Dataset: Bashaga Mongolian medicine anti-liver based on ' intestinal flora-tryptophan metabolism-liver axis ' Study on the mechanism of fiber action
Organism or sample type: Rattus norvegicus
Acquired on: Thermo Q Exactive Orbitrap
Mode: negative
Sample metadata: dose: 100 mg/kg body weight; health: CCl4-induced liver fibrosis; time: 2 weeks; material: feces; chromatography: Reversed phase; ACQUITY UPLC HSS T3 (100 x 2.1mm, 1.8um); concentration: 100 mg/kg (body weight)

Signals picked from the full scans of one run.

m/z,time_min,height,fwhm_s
118.9255,7.04,4.4e4,24
127.0136,7.04,3.6e4,26
190.8577,7.04,3.5e4,11
249.1492,7.08,4.1e5,9
103.9188,7.08,3.6e5,52
149.9119,7.08,3.5e5,50
473.3631,7.08,3.5e5,9
517.3163,7.08,3.1e5,11
207.9178,7.08,2.7e5,52
212.8839,7.08,2.6e5,74
222.8292,7.08,2.5e5,24
188.8937,7.08,2.2e5,84
240.9016,7.08,1.9e5,50
201.8012,7.08,1.9e5,54
336.8585,7.08,1.8e5,22
163.9277,7.08,1.7e5,54
323.2224,7.08,1.7e5,9
614.3299,7.08,1.6e5,9
263.1651,7.08,1.5e5,7
257.8188,7.08,1.4e5,24
604.1942,7.08,1.2e5,9
455.3167,7.08,1.2e5,13
324.8458,7.08,1.1e5,48
213.8823,7.08,1.0e5,20
242.8994,7.08,1.0e5,20
193.8147,7.08,1.0e5,43
180.8986,7.08,9.2e4,50
502.3249,7.08,9.2e4,11
196.9057,7.08,8.6e4,17
568.2176,7.08,8.1e4,9
525.3789,7.08,6.7e4,11
297.8269,7.08,5.6e4,15
259.8159,7.08,5.5e4,26
431.3161,7.08,5.5e4,11
258.9156,7.08,4.9e4,43
443.2797,7.08,4.7e4,9
733.4288,7.08,4.7e4,15
299.2590,7.08,4.3e4,15
249.8485,7.08,4.2e4,13
222.9129,7.08,3.7e4,35
338.8588,7.08,3.5e4,13
135.8936,7.08,3.3e4,17
482.2956,7.08,3.3e4,13
421.2954,7.08,3.0e4,13
335.2225,7.12,4.5e5,9
224.8262,7.12,2.3e5,22
549.3441,7.12,1.8e5,11
393.2645,7.12,1.1e5,9
489.3589,7.12,8.4e4,15
405.2641,7.12,8.4e4,9
341.2331,7.12,7.8e4,9
221.8417,7.12,7.5e4,17
498.2974,7.12,7.0e4,20
125.8719,7.12,6.5e4,43
207.8359,7.12,6.2e4,20
244.8964,7.12,4.9e4,46
127.8689,7.12,4.8e4,13
352.8532,7.12,4.0e4,13
526.3146,7.15,2.2e5,7
501.2831,7.15,2.2e5,9
429.3004,7.15,1.8e5,9
469.2951,7.15,1.3e5,9
347.2230,7.15,1.3e5,21
129.9745,7.15,8.9e4,54
451.3064,7.15,7.7e4,17
226.9085,7.15,4.1e4,17
510.2989,7.19,6.3e4,9
552.1266,7.22,5.1e5,17
643.3227,7.22,4.4e5,13
126.9036,7.22,3.8e5,10
134.8637,7.22,3.6e5,30
503.3376,7.22,3.2e5,13
453.3212,7.22,1.9e5,15
557.3124,7.22,1.5e5,17
136.8619,7.22,1.3e5,74
477.3583,7.26,5.1e5,13
532.2125,7.26,4.8e5,10
160.0239,7.26,4.7e5,8
187.9406,7.26,4.7e5,10
351.1846,7.26,4.6e5,6
231.9310,7.26,3.5e5,10
639.4477,7.26,1.7e5,12
467.3008,7.26,1.5e5,12
377.1997,7.26,1.1e5,23
433.0635,7.29,5.4e5,8
487.1013,7.29,5.3e5,10
325.1836,7.29,5.1e5,8
501.3215,7.29,5.0e5,12
489.2152,7.29,4.7e5,10
474.2076,7.29,4.7e5,8
515.3041,7.29,4.5e5,8
245.1903,7.29,4.4e5,8
499.3089,7.29,4.0e5,10
629.3290,7.29,4.0e5,13
883.4995,7.29,2.5e5,10
387.2207,7.29,2.1e5,13
523.3634,7.29,2.0e5,28
511.3069,7.29,1.8e5,17
448.3144,7.29,1.6e5,26
370.1865,7.29,1.4e5,8
392.1684,7.32,5.3e5,11
432.0559,7.32,4.7e5,15
900.4906,7.32,3.8e5,10
525.2882,7.32,3.7e5,12
885.5019,7.32,3.3e5,13
873.4719,7.32,3.2e5,10
539.2157,7.32,3.2e5,17
511.2719,7.32,3.2e5,12
313.2380,7.32,3.2e5,15
517.1554,7.32,3.1e5,13
434.0521,7.32,3.1e5,13
531.2019,7.32,1.6e5,15
516.1497,7.36,4.9e5,17
481.1804,7.36,4.5e5,13
164.8349,7.36,4.0e5,17
277.1803,7.36,3.2e5,6
735.4444,7.36,1.8e5,23
180.9179,7.40,3.4e5,57
518.1460,7.40,2.8e5,19
559.1979,7.40,2.3e5,17
153.8988,7.40,2.1e5,121
479.3737,7.40,2.0e5,30
527.2593,7.40,2.0e5,9
145.8610,7.40,1.8e5,20
542.3687,7.40,1.6e5,24
637.1398,7.40,1.1e5,11
139.8715,7.40,9.9e4,50
479.2464,7.40,8.7e4,9
537.2155,7.40,8.3e4,9
239.1284,7.40,7.7e4,68
363.2540,7.40,7.0e4,9
212.8839,7.43,1.6e5,48
185.8647,7.43,1.3e5,9
525.3795,7.43,7.6e4,7
372.3111,7.43,7.0e4,9
195.1382,7.43,6.4e4,72
607.3305,7.47,3.3e5,11
174.9550,7.47,2.4e5,59
393.2660,7.47,2.2e5,11
225.9259,7.47,9.3e4,48
341.2332,7.47,6.7e4,13
535.3634,7.47,6.2e4,46
176.0342,7.47,5.7e4,15
423.2745,7.47,5.7e4,22
489.2844,7.47,4.2e4,22
161.8746,7.47,3.7e4,33
415.2811,7.50,4.9e5,11
364.2522,7.50,1.2e5,9
171.0190,7.50,1.1e5,176
216.0125,7.50,9.4e4,98
293.2120,7.50,9.3e4,11
159.8775,7.50,8.5e4,35
209.0448,7.50,8.5e4,122
229.9154,7.50,3.8e4,13
540.2939,7.54,4.8e5,9
608.2071,7.54,4.8e5,7
504.3691,7.54,4.6e5,9
309.2067,7.54,4.2e5,15
501.3216,7.54,4.2e5,11
441.3007,7.54,2.5e5,13
618.2354,7.54,2.4e5,7
293.2485,7.54,1.6e5,11
591.2912,7.54,1.4e5,9
104.9266,7.54,1.4e5,37
178.9149,7.54,1.3e5,42
120.8975,7.54,1.2e5,39
639.2210,7.54,1.1e5,9
643.1767,7.54,1.1e5,7
608.2821,7.54,1.0e5,9
487.3058,7.54,9.0e4,26
511.3639,7.54,8.7e4,9
361.2384,7.54,8.4e4,11
584.2436,7.54,8.2e4,9
308.8637,7.54,6.9e4,63
541.3162,7.54,6.5e4,11
582.1945,7.54,5.3e4,13
469.2951,7.54,4.6e4,15
186.8966,7.58,4.8e5,46
538.3535,7.58,3.7e5,15
213.9159,7.58,3.6e5,44
239.9031,7.58,2.8e5,46
295.2274,7.58,1.9e5,9
188.8937,7.58,1.8e5,46
433.2960,7.58,1.3e5,11
166.8906,7.58,1.0e5,35
501.3036,7.58,9.0e4,9
337.2381,7.58,8.5e4,11
191.9454,7.58,7.7e4,52
199.8860,7.58,7.6e4,22
328.0517,7.58,6.2e4,13
196.9256,7.58,5.9e4,42
280.1241,7.58,5.8e4,20
431.2793,7.58,5.1e4,13
509.2888,7.61,4.2e5,24
540.3302,7.61,3.7e5,9
479.3374,7.61,3.3e5,17
460.2834,7.61,2.9e5,9
458.3362,7.61,2.7e5,13
149.9119,7.61,2.7e5,48
379.2852,7.61,2.3e5,9
